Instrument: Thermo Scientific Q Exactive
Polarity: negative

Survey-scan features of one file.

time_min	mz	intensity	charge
14.89	386.781	9.3e5	-
14.89	141.034	7.6e5	-
14.89	141.033	5.2e5	-
14.91	345.015	2.1e7	1
14.91	410.987	6.5e6	1
14.91	614.986	9.7e5	-
14.91	627.975	8.9e5	-
14.91	750.980	8.7e5	-
14.91	696.989	8.5e5	-
14.91	762.960	8.3e5	-
14.91	658.976	4.9e5	-
14.91	545.972	4.5e5	-
14.94	427.018	1.1e7	1
14.94	656.996	9.5e6	-
14.94	574.993	9.4e6	1
14.94	738.999	8.1e6	-
14.94	492.990	7.1e6	1
14.94	509.021	5.9e6	1
14.94	615.995	2.5e6	1
14.94	533.991	1.1e6	-
14.94	709.978	9.6e5	-
14.94	127.996	8.9e5	-
14.94	926.965	8.1e5	1
14.94	668.977	8.0e5	-
14.94	791.981	7.7e5	1
14.94	844.963	7.5e5	1
14.94	778.992	6.6e5	-
14.94	594.989	6.1e5	-
14.96	140.998	8.3e5	-
14.98	209.004	6.8e5	-
15.01	143.023	7.5e5	-
15.03	127.001	2.8e6	-
15.04	140.964	8.7e6	1
15.04	832.983	6.7e5	1
15.05	143.021	7.8e6	1
15.05	291.007	1.0e6	-
15.05	116.972	9.3e5	-
15.06	697.998	2.0e6	2
15.06	914.985	4.8e5	-
15.06	534.493	4.5e5	-
15.07	141.070	1.1e7	1
15.07	553.011	1.5e6	1
15.07	780.001	1.5e6	1
15.07	904.008	1.2e6	-
15.07	944.507	5.1e5	-
15.07	140.963	1.2e7	-
15.07	127.001	2.5e6	-
15.07	304.851	2.0e6	-
15.09	141.070	1.1e7	1
15.10	469.351	8.3e5	-
15.13	635.015	8.7e5	-
15.15	222.915	1.6e6	1
15.15	550.621	5.9e5	-
15.15	769.023	5.5e5	-
15.16	686.017	2.8e6	-
15.16	591.024	1.9e6	-
15.16	551.441	4.9e5	-
15.16	703.012	4.5e5	-
15.17	891.525	1.0e6	-
15.17	657.498	9.4e5	-
15.19	553.036	2.6e6	-
15.19	304.854	2.4e6	1
15.19	386.785	1.7e6	1
15.19	809.523	1.2e6	-
15.19	780.502	9.0e5	1
15.19	674.037	8.5e5	1
15.19	961.547	6.7e5	-
15.20	141.017	9.2e8	-
15.20	223.020	1.8e8	1
15.20	306.026	2.4e7	1
15.20	716.042	6.2e6	1
15.20	768.020	2.6e6	2
15.20	645.016	2.3e6	-
15.20	635.040	2.0e6	-
15.20	740.003	1.6e6	-
15.20	822.005	1.3e6	-
15.20	686.519	1.1e6	-
15.20	468.707	9.2e5	1
15.20	455.013	6.6e5	1
15.21	386.780	1.5e6	1
15.21	468.701	7.7e5	1
15.21	739.501	7.5e5	-
15.21	873.984	4.7e5	-
15.21	563.012	4.6e5	-
15.21	550.615	4.5e5	-
15.21	985.007	2.8e6	1
15.21	658.000	1.5e6	-
15.21	604.014	1.3e6	-
15.21	973.027	1.1e6	1
15.21	903.506	5.4e5	-
15.22	305.023	2.7e8	-
15.22	387.026	2.1e8	1
15.22	469.029	1.2e8	1
15.22	551.032	8.1e7	1
15.22	715.038	3.4e7	-
15.22	797.041	1.6e7	1
15.22	879.044	8.6e6	1
15.22	634.039	8.2e6	-
15.22	140.963	7.3e6	-
15.22	821.002	6.1e6	-
15.22	903.005	4.9e6	-
15.22	961.046	4.1e6	-
15.22	727.019	2.9e6	1
15.22	809.021	2.6e6	-
15.22	225.024	2.4e6	-
15.22	850.023	2.1e6	2
15.22	223.127	1.9e6	1
15.22	387.270	1.7e6	-
15.22	932.025	1.4e6	2
15.22	862.003	1.2e6	-
15.22	727.520	1.1e6	2
15.22	469.355	9.2e5	1
15.22	944.006	8.0e5	1
15.23	140.963	1.2e7	-
15.23	879.545	1.1e6	1
15.23	821.503	6.4e5	-
15.25	838.043	2.1e6	1
15.25	387.266	1.5e6	1
15.25	920.045	1.4e6	-
15.25	838.544	1.0e6	-
15.25	373.010	8.9e5	-
15.25	645.517	8.5e5	-
15.25	881.049	6.4e5	1
15.26	633.035	5.0e7	-
15.26	140.964	1.1e7	1
15.26	756.040	2.0e6	2
15.26	891.024	1.6e6	1
15.26	962.050	1.3e6	-
15.26	797.543	9.6e5	-
15.26	715.540	6.7e5	-
15.26	390.033	6.0e5	-
15.26	862.505	5.9e5	-
15.26	551.447	5.5e5	-
15.26	785.013	4.5e5	-
15.27	799.046	8.7e5	-
15.28	142.020	4.0e7	-
15.28	920.546	7.4e5	-
15.29	567.006	6.5e5	1
15.29	973.528	6.1e5	-
15.29	810.024	6.0e5	-
15.30	305.191	2.2e6	-
15.30	223.125	1.7e6	-
15.30	485.003	7.6e5	-
15.30	141.000	6.1e5	-
15.30	141.041	5.1e5	-
15.32	127.001	2.3e6	-
15.33	222.912	1.6e6	-
15.33	616.497	8.2e5	-
15.33	320.997	8.1e5	-
15.33	627.975	6.6e5	-
15.33	575.495	6.4e5	-
15.34	140.963	1.2e7	-
15.35	844.964	6.6e5	-
15.36	586.974	5.2e5	2
15.36	532.982	7.3e5	-
15.36	680.958	5.2e5	-
15.36	225.994	4.5e5	-
15.37	141.005	6.7e5	-
15.37	122.022	6.7e5	-
15.37	390.001	5.6e5	-
15.38	75.008	1.1e6	-
15.38	141.036	5.0e5	-
15.39	120.016	4.8e5	-
15.40	119.017	8.7e6	1
15.40	179.038	6.9e6	1
15.40	143.991	4.2e6	-
15.40	221.030	5.2e5	-
15.41	450.980	6.4e5	-
15.42	328.984	3.1e6	1
15.42	154.062	1.9e6	1
15.42	156.991	1.1e6	-
15.42	368.977	7.5e5	1
15.44	114.936	6.4e5	-
15.45	246.981	3.6e6	-
15.45	286.974	6.7e5	-
15.45	116.928	4.7e5	-
15.48	172.958	4.7e5	-
15.49	146.966	9.8e6	-
15.54	126.905	4.5e6	-
15.54	116.928	2.4e6	-
15.54	204.970	7.0e5	-
15.55	140.964	2.8e6	-
15.55	158.939	7.2e5	-
15.55	176.983	5.1e5	-
15.56	141.070	2.4e6	1
15.58	140.964	2.3e6	-
15.63	123.902	9.0e5	-
15.64	140.963	1.9e6	-
15.69	114.936	1.2e6	1
15.70	141.070	1.6e6	-
15.73	140.963	1.6e6	-
15.74	105.989	1.3e6	-
15.88	140.964	9.0e5	-
16.03	140.963	5.9e5	-
16.06	140.963	6.0e5	-
16.08	141.070	5.3e5	-
16.20	134.895	4.7e5	-
16.32	239.016	5.3e5	1
17.49	173.104	8.7e6	1
17.49	131.082	2.3e6	1
17.49	186.125	9.9e5	-
17.57	145.098	1.6e7	1
18.15	278.000	6.4e5	-
